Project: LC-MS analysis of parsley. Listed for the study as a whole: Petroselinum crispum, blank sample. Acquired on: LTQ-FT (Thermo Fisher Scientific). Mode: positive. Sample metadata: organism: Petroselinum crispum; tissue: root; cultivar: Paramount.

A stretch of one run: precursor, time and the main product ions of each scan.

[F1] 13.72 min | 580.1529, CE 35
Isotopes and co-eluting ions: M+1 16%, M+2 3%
174.0060 1
184.0128 2
191.9720 2
202.0920 4
202.9384 1
221.0414 8
238.0690 100
356.9515 2
561.2498 3
562.1190 1

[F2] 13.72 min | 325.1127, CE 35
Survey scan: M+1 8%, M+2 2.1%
126.9575 1
144.8791 2
162.8449 3
212.0872 3
258.9334 1
268.1429 100
269.1696 19
271.0642 3
288.8792 9
306.9008 4

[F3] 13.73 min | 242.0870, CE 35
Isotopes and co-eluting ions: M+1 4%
79.9474 4
149.9937 1
155.9256 4
162.9357 2
175.0134 1
188.9994 14
207.0508 6
209.9925 18
223.9496 100
224.9308 30

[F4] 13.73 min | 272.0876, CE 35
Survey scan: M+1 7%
100.0118 1
109.8829 17
155.9491 100
226.0501 61
236.0925 3
254.0660 66

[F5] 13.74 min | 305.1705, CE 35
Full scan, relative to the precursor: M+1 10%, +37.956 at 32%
129.9879 45
133.9302 3
143.1007 3
154.0819 4
181.9868 3
189.1415 76
199.9793 20
215.0944 3
227.9830 6
231.1048 36
246.1427 14
259.1736 100
286.3347 3
287.2514 19

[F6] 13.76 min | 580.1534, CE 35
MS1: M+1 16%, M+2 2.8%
183.8615 1
191.9653 1
201.9993 4
203.0751 1
221.0455 7
238.0959 100
399.2342 1
561.0792 3
562.4354 1

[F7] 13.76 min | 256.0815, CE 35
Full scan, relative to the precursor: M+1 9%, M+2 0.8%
123.9042 100

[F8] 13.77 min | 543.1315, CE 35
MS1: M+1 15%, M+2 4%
290.2018 1
363.1307 32
371.2569 4
381.1128 100
524.2058 1
525.2200 1

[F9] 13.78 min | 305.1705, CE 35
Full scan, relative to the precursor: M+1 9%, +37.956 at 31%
115.9070 3
130.0132 42
133.9488 3
143.1601 3
154.0345 2
156.0611 2
182.0056 3
189.1278 78
200.1094 19
228.0303 5
231.1396 41
246.1724 18
259.1495 100
287.2115 21

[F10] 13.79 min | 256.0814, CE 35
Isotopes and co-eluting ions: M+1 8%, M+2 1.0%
123.9170 100

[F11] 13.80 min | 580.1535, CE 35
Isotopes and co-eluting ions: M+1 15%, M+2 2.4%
184.0022 2
191.9441 3
202.0233 5
220.1136 2
220.8900 6
238.0934 100
324.8942 1
514.3035 1
561.0087 2

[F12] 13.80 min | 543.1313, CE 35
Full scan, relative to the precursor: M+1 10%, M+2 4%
363.2059 11
381.1121 100

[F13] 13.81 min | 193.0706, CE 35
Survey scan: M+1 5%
86.9091 4
100.9246 1
128.9499 13
146.1531 12
146.8401 100
156.9764 2
164.8481 7
174.1721 2
174.9440 9

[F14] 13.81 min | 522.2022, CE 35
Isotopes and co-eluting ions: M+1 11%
298.0947 8
325.0042 100
334.2684 9
343.0717 96
487.2189 13
503.9649 59
504.8777 31

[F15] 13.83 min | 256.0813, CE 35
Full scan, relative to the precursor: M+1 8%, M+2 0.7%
123.9132 100

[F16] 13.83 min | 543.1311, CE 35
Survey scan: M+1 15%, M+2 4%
363.1935 5
381.1301 100

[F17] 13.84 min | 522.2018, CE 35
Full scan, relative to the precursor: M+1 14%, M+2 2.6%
271.2455 6
296.3234 9
325.0002 58
342.7201 100
358.2563 6
358.9706 7
419.4051 8
451.1605 13
476.0657 8
478.4980 9
503.6570 8
504.2660 11
505.0993 11

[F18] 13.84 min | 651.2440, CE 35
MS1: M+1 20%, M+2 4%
271.2330 71
329.1179 50
378.4030 37
404.3961 31
445.1613 47
461.1597 37
488.2120 43
571.2152 53
576.1861 40
604.2493 24
614.7932 44
632.7125 97
633.5370 100
634.7308 41

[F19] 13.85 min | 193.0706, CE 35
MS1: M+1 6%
75.9227 3
86.8993 24
100.9466 19
121.0840 2
128.9639 100
133.0711 3
148.0629 4
151.0535 3
156.9633 17
164.9513 29
170.0130 4
173.9594 36
175.0004 68
176.0411 5

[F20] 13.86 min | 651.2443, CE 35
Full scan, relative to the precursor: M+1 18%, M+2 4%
302.1268 18
351.4312 17
396.2838 16
431.2406 16
444.5313 23
474.7358 20
504.2255 15
513.3618 12
535.1815 15
585.4630 19
596.0759 13
615.4953 22
627.0442 12
633.2767 100

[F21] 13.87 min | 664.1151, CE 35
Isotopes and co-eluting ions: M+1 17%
232.1437 5
428.1791 3
480.0545 1
524.1111 88
542.0403 100

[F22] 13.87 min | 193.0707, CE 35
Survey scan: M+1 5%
81.0071 1
86.9611 4
128.9426 15
133.1201 1
143.9811 2
146.8642 100
151.0509 1
156.1501 6
156.9944 5
164.8684 10
171.1432 1
174.0454 64
175.1039 26

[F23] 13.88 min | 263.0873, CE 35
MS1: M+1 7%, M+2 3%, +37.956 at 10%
130.0722 2
134.0232 2
147.0376 3
200.0953 1
217.0450 4
227.1561 13
228.0016 23
245.0438 100
246.0006 26

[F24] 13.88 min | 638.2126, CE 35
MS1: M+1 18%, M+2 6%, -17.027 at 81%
255.0876 15
281.0480 10
299.0091 46
322.2816 9
322.9149 58
431.2367 9
454.8745 10
470.6814 18
476.1198 19
488.8666 37
533.2240 10
602.9724 20
620.1688 54
620.8958 100

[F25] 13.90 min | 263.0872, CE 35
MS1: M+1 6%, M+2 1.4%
130.0415 1
134.0552 2
147.0496 3
217.1199 4
218.1322 1
227.1684 15
227.9994 31
245.0503 100
246.0669 30

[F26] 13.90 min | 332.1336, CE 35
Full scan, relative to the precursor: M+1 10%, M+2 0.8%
108.0560 3
136.0211 2
151.9997 7
170.0224 9
314.1407 100

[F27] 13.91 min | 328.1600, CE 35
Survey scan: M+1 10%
146.9630 3
147.9886 32
166.0549 100
199.1613 8
204.0008 3
215.2150 5
229.1469 2
281.2213 3
282.0985 19
304.7679 16
309.1684 10
310.1531 30
311.2382 4
318.9101 6

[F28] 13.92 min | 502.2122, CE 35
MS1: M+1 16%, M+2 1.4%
144.9617 7
162.8809 12
204.8347 20
222.8274 11
320.0470 10
320.8649 100
325.9723 8
338.8901 92
340.0451 25
373.1801 11
456.2792 35
483.6997 8
484.4067 31
485.2532 7

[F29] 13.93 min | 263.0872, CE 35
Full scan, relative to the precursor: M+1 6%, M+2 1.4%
130.0691 1
134.0001 2
146.9867 4
217.0686 4
218.1362 1
227.1676 17
228.0162 41
245.0048 100
245.9351 36

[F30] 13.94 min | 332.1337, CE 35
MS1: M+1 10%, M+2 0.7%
108.0609 2
135.9689 2
152.0212 7
170.0666 9
314.1871 100

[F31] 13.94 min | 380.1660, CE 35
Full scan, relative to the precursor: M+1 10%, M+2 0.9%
151.8400 17
215.0215 15
218.1651 17
233.0317 35
249.9987 11
250.9510 31
259.1021 54
263.0584 100
291.1379 24
292.9391 8
334.2370 27
336.0943 11
362.1953 38
363.2603 12

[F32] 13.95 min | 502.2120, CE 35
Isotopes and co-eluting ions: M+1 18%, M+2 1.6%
144.8098 6
187.0150 5
244.2654 10
247.0223 5
320.8332 73
326.0537 4
339.0154 100
387.1795 15
404.4415 4
456.0951 35
466.2214 12
484.0488 5
493.4333 5

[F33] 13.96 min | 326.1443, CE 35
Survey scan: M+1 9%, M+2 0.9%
117.9993 100
130.0108 2
153.1516 3
187.9765 2
193.9397 3
212.1495 4
262.1553 2
263.9004 3
268.0808 26
269.0881 94
270.2701 18
280.1166 4
299.7772 2
308.2713 41

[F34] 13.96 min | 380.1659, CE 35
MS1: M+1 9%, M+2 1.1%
204.0099 4
215.0392 5
233.1157 10
250.0422 3
251.1309 10
259.1266 24
263.1275 100
291.0676 15
334.1321 18
336.1067 14
348.1500 4
362.1493 18
363.2135 3
371.3114 5

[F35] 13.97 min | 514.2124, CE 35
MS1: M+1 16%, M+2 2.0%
156.9294 7
162.9917 13
245.2402 10
320.2807 13
321.0620 49
327.3874 8
337.9312 11
338.9279 85
352.1688 27
384.7299 11
468.0753 100
477.8932 15
495.4273 12
496.2366 22

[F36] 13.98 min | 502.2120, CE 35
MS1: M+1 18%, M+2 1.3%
254.0233 9
280.2404 11
302.9815 11
320.8931 100
338.4131 14
339.0365 64
339.8795 13
372.2509 24
385.1464 16
387.3260 11
456.2322 71
458.2080 11
483.2724 12
484.2647 31

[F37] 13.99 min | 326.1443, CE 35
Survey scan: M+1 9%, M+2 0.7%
118.0119 100
164.2070 4
194.0034 3
196.9990 4
213.1838 4
215.1151 2
233.2282 2
263.0958 2
268.2963 26
269.2534 85
270.2193 23
280.0802 4
298.3266 5
308.0768 24

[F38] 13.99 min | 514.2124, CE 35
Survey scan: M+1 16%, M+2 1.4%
235.0097 27
270.0551 21
306.1928 17
320.7487 17
338.9174 61
351.9012 31
368.1622 35
384.6603 49
421.0667 16
459.1672 14
468.0053 78
492.2320 45
495.0614 28
496.3973 100

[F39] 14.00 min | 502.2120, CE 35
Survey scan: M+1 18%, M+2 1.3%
158.9917 19
303.0719 26
320.9763 40
339.2218 54
341.0814 53
344.7493 19
355.9390 36
374.1800 53
421.3194 30
451.4520 49
456.9659 54
485.3448 100
486.3886 40
493.9660 22

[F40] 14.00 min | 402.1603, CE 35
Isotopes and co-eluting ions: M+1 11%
162.9187 4
209.0237 3
240.1641 1
302.9441 3
320.2463 6
320.9808 43
338.8455 100
356.1808 1
366.9553 1

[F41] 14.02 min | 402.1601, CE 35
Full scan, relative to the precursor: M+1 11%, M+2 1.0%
162.9672 3
208.9911 4
240.1365 1
303.0137 2
321.0515 42
338.3844 24
339.0173 100
356.1681 2
366.3275 1
367.0692 1
383.4029 1
384.7438 11

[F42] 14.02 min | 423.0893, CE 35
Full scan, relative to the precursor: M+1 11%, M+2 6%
246.9955 100
293.1185 1
348.1946 7
357.6946 1
377.0529 2
404.2205 4
405.2226 3

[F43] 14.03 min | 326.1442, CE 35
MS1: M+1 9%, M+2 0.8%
118.0038 80
130.0036 2
212.2187 1
232.9402 1
251.1100 1
268.1662 20
269.1158 100
270.2025 12
280.0419 3
290.1454 1
307.3209 4
308.1273 12

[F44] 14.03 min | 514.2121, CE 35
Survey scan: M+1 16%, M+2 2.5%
243.1794 18
322.0436 100
324.3143 18
338.2440 34
339.0348 40
352.1936 60
359.2139 18
426.0544 50
427.5211 26
435.1480 16
468.0286 86
477.2251 16
496.1538 55
497.5015 27

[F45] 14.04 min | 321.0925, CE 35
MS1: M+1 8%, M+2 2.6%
146.9201 2
179.0524 2
190.9920 5
192.0615 4
275.0094 3
276.1562 2
285.0433 13
285.9630 19
303.0147 100
303.9769 18

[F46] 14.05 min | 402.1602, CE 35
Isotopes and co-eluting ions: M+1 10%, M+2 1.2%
162.8787 2
208.9062 4
240.1766 2
303.0667 2
321.0612 36
338.2637 12
338.9460 100
356.2847 1
366.3567 2

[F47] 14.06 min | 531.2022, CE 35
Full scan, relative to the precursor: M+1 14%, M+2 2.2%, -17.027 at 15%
248.9534 2
277.0468 15
306.9629 22
308.9489 7
337.1317 5
351.1110 10
369.0113 19
383.9045 3
396.3557 16
397.1244 100
411.2532 9
441.1158 3
487.3364 2
513.4162 7

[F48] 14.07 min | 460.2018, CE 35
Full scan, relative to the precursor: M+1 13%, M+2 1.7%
212.9197 22
245.1015 69
246.0728 79
280.2030 50
298.1102 36
321.0085 98
351.0550 24
370.3901 24
380.1427 44
400.3274 49
406.9152 63
412.4744 22
416.4103 48
442.2462 100

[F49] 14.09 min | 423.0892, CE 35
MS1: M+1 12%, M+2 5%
214.8913 2
247.0656 100
261.1214 2
293.0584 3
294.0901 1
301.2906 1
330.2244 1
348.1904 5
358.6906 1
377.0952 3
404.2064 2
405.2183 3

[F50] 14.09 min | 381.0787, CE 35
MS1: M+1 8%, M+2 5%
201.0245 41
202.1058 5
216.0021 6
219.0315 33
233.1498 22
234.0822 9
251.0888 100
252.0579 14
259.1349 5
263.1264 21
291.0207 4
346.2435 9
362.1924 10
362.9758 14

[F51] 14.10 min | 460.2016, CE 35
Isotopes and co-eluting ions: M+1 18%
245.1592 51
279.9523 60
284.6856 21
289.0792 25
298.1083 53
320.9680 21
328.2669 32
331.3590 21
369.9221 33
407.4038 18
416.3357 100
428.0882 20
442.3459 70
451.3607 45

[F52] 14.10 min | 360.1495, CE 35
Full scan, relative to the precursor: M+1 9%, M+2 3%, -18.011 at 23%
180.0650 16
185.0100 12
186.0088 18
198.1475 13
259.1157 7
270.1302 78
289.0467 11
294.2221 29
314.1213 14
324.2011 54
325.0288 100
342.3320 96
342.9634 65
351.1734 10

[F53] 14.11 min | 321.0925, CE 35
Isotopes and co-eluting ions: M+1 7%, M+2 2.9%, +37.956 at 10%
147.0005 2
179.0896 3
190.9941 7
192.0685 3
275.0140 3
276.0685 2
285.0380 14
286.0323 18
303.0070 100
304.0046 19

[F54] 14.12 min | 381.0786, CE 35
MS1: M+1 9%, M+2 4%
200.9842 35
215.9939 7
219.0742 27
233.1287 15
234.1834 5
251.1230 100
252.0756 7
259.1073 3
263.0546 9
292.8770 2
316.2347 3
346.0435 2
362.4273 11
363.2652 7

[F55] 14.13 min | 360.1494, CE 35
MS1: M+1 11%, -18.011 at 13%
185.0024 14
185.9594 28
197.9602 13
270.1781 88
276.9963 9
278.3391 15
289.0435 16
294.1317 29
314.2115 19
324.2881 62
325.0398 74
342.0740 65
343.0540 100
351.4315 13

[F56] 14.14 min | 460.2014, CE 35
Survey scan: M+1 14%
218.2657 10
245.1845 10
249.0878 20
280.1039 60
297.7992 100
325.0021 41
327.2701 10
328.1254 20
384.0993 15
395.7516 16
399.9226 25
416.2707 36
441.8575 48
443.3194 26

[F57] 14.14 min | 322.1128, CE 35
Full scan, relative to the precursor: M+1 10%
117.9406 18
146.9613 2
191.0105 1
192.0157 3
193.0805 2
274.9860 3
276.2078 3
277.9686 42
285.0999 11
286.0403 18
287.1072 3
303.0688 100
304.0592 42
305.0918 5

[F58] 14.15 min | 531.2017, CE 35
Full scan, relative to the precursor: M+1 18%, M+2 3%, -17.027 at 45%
249.0551 1
277.0750 26
289.0635 3
306.9757 29
308.7524 4
319.1116 1
336.3563 5
336.9698 12
351.0244 9
369.0613 21
396.9708 100
410.3478 2
411.3638 2
513.4147 2

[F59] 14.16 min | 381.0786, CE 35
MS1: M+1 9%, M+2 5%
201.0459 34
216.0779 5
219.0502 34
233.1119 19
234.0631 7
251.0666 100
252.1760 8
259.0906 3
263.1456 5
292.0306 2
293.1958 3
343.9536 2
362.1152 9
363.0827 6

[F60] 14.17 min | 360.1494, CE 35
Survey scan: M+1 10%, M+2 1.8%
127.0844 5
185.0548 19
185.9720 20
198.1115 12
259.0701 4
270.1757 27
288.8571 11
294.2489 9
306.9219 10
324.3390 48
324.9972 100
342.3478 74
342.9940 62
350.8089 4

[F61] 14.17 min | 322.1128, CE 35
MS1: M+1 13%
117.9394 35
130.0317 2
146.9509 2
192.0575 5
193.0869 2
275.0045 3
276.1008 3
277.9574 49
285.1699 13
285.9759 18
286.9714 4
303.0319 100
304.0198 50
305.0977 5

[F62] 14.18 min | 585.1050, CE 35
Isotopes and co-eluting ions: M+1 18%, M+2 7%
261.0768 29
381.1489 100
405.1101 20
409.0577 30
422.3411 13
423.1519 16
438.8627 26
455.1694 9
456.0637 16
481.1460 18
487.0904 13
493.3929 19
520.7628 15
566.8231 83

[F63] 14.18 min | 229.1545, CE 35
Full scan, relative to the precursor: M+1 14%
69.9566 17
113.9914 4
123.9969 7
126.0840 3
141.9554 100
169.9671 9
211.0459 2

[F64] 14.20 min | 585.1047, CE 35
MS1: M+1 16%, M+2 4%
287.0428 11
336.9976 9
381.1299 100
405.2314 13
409.1703 23
423.1439 29
451.3278 8
454.8388 8
455.9363 23
493.1022 26
523.2620 6
549.1067 7
566.1832 7
567.1506 69

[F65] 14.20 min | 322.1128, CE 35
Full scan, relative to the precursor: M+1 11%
117.9071 37
130.0272 1
147.0433 2
192.0570 4
193.0437 1
275.0326 4
276.1471 3
278.0120 33
285.0110 13
285.9788 18
287.0231 4
303.0606 100
304.0316 44
304.9811 3

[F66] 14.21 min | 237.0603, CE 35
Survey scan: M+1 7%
130.0005 7
166.0716 18
179.0661 17
180.1035 25
187.0271 9
190.9115 25
192.1477 41
193.0018 14
195.8133 11
204.8219 100
207.0797 13
209.0674 14
219.0777 87
220.0145 16

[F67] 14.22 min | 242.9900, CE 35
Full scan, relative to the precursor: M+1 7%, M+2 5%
83.9281 14
84.9370 12
129.0632 31
132.0370 9
145.1622 8
158.1067 6
169.0439 7
196.0260 81
197.1397 80
207.0318 10
214.1370 13
224.0643 47
225.0985 100
226.1520 12

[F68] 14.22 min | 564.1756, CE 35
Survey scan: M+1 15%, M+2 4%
332.0611 22
360.0092 100
368.2417 10
383.3030 19
384.3663 14
392.1450 16
414.0669 15
416.8774 16
429.7972 79
432.2672 56
449.9454 7
453.1719 72
498.9695 19
545.7068 19

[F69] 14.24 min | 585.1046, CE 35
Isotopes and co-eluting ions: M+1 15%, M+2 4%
320.8759 13
381.1318 100
405.0397 8
409.3535 11
423.2444 7
432.9740 8
439.1700 15
450.2661 11
455.1405 16
455.8743 25
493.0724 37
503.4648 9
549.5862 10
567.2748 67

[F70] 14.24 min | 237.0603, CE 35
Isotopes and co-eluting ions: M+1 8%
107.9692 14
140.9706 12
166.1408 41
177.0366 17
179.1359 12
180.1351 20
185.9184 14
186.9419 44
189.8998 13
190.9989 44
192.1785 60
200.9781 22
219.0796 100
219.9315 71

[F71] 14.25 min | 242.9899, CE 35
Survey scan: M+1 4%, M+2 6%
84.0011 12
129.0919 28
132.0487 15
157.9407 6
167.9738 5
194.0307 8
196.0364 100
197.0956 91
198.0246 10
207.2092 22
214.2208 12
224.0766 52
225.0098 79
226.0853 13

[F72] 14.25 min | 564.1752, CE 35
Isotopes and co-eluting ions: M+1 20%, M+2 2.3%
313.0825 22
317.2193 32
359.3369 30
360.0156 100
360.9822 38
429.4775 58
432.0513 40
435.2399 38
452.0449 23
453.1728 54
461.7712 25
463.2995 21
545.1400 18
546.3867 19

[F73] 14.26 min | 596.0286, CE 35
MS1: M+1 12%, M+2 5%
233.9217 3
314.0042 8
331.7106 1
397.9443 8
415.2289 3
416.0079 5
433.8535 100
461.9442 1

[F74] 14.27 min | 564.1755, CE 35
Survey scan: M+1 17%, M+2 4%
191.0953 18
324.9758 69
331.3984 23
359.8633 100
363.1433 25
429.2662 35
430.0754 47
435.1736 23
437.3296 17
453.1652 47
465.1172 28
529.1796 16
545.2236 22
546.0899 43

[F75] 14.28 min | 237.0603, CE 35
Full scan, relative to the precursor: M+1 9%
112.9479 11
166.0636 22
167.0655 10
179.0122 21
180.0078 57
186.9053 100
191.0233 32
192.0567 84
192.8917 22
203.2458 9
207.0211 32
209.1278 39
219.1603 73
219.9171 35

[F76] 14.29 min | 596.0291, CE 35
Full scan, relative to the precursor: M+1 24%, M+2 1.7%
234.0215 2
314.0168 9
397.8293 9
415.3206 5
416.0226 3
433.8983 100
462.0388 1

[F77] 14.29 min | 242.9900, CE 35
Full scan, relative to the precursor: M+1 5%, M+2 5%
83.9496 13
128.0151 13
129.0672 15
143.9866 7
145.1525 11
169.1067 8
196.1118 80
197.1258 100
198.0805 9
214.1810 8
215.0858 11
224.0809 31
225.0270 67
226.0371 28

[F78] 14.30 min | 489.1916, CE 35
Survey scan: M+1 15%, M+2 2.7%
212.9187 21
279.8959 31
309.2100 14
315.1830 29
355.0857 17
441.9206 20
457.2567 16
471.3281 100
479.9455 51

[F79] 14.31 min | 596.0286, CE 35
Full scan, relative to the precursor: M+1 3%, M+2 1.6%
234.0634 2
314.0370 12
397.9832 9
415.3528 2
416.1200 5
433.8022 100
461.8798 1
578.1341 1

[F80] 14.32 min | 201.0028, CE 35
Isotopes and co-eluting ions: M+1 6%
182.9309 100

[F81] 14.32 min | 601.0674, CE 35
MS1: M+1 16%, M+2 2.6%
277.0228 11
306.8179 6
319.0622 5
329.0740 5
336.8740 3
347.0024 5
361.0155 3
378.9008 19
396.9963 19
400.9680 2
403.0620 4
421.0521 31
439.0370 100
582.9753 3

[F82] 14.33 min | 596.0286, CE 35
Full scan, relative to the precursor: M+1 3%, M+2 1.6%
277.0784 2
306.9699 3
313.9482 1
315.0079 2
369.0642 2
375.0117 6
381.0692 1
397.1887 3
398.8057 5
417.0416 94
433.3093 2
434.0410 11
434.9861 100
578.9734 4

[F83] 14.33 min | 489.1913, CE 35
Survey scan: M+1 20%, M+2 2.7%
244.8617 39
314.0246 14
327.3471 23
342.1647 19
358.7620 14
377.7289 18
398.7982 28
428.9662 35
432.2420 21
443.4012 12
471.0960 100

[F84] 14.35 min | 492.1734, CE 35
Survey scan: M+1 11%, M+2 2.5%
147.1719 6
149.9629 100
242.0939 10
342.1477 8
359.6551 14
363.2465 23
367.3252 8
401.9280 6
430.0774 7
455.3093 14
456.7838 6
457.4682 7
474.1068 24
475.5691 16

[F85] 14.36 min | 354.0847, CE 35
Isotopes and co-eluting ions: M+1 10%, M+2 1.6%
132.8841 18
144.8282 4
149.9838 100
168.8254 3
181.0864 2
191.9716 6
194.1073 13
225.0418 2
255.1573 4
283.3535 4
293.7771 2
331.0536 31
336.2348 16
337.3917 3

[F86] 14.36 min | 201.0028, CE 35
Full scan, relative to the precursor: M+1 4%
182.9472 100

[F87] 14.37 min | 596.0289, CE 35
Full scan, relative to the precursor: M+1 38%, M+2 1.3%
276.9937 2
306.9851 3
314.1627 1
315.0461 2
339.0585 1
351.1042 2
374.9824 8
396.9188 6
399.0211 5
417.0803 87
433.8010 10
434.9936 100
463.1357 2
579.2695 1

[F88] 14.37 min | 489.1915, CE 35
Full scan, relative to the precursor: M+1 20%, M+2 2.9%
313.2119 28
324.2315 21
355.1969 73
360.1121 100
372.1131 42
378.1857 93
399.4252 38
425.4880 38
442.9402 31
456.8717 52
471.2093 97

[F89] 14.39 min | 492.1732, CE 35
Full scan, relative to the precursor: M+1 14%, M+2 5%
149.9791 100
315.9332 2
345.3398 2
360.2210 3
363.0034 3
394.0552 2
449.1903 2
458.5109 2
461.7732 2
474.3401 4

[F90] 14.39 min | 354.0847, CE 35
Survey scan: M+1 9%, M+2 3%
133.0088 11
150.0310 100
176.0323 3
191.9319 3
194.1065 9
242.9124 3
264.0623 4
273.0571 3
295.2243 3
310.2350 3
312.7819 3
331.1755 4
336.3014 9
337.2182 3

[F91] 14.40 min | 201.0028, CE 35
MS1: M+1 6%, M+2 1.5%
182.9384 100
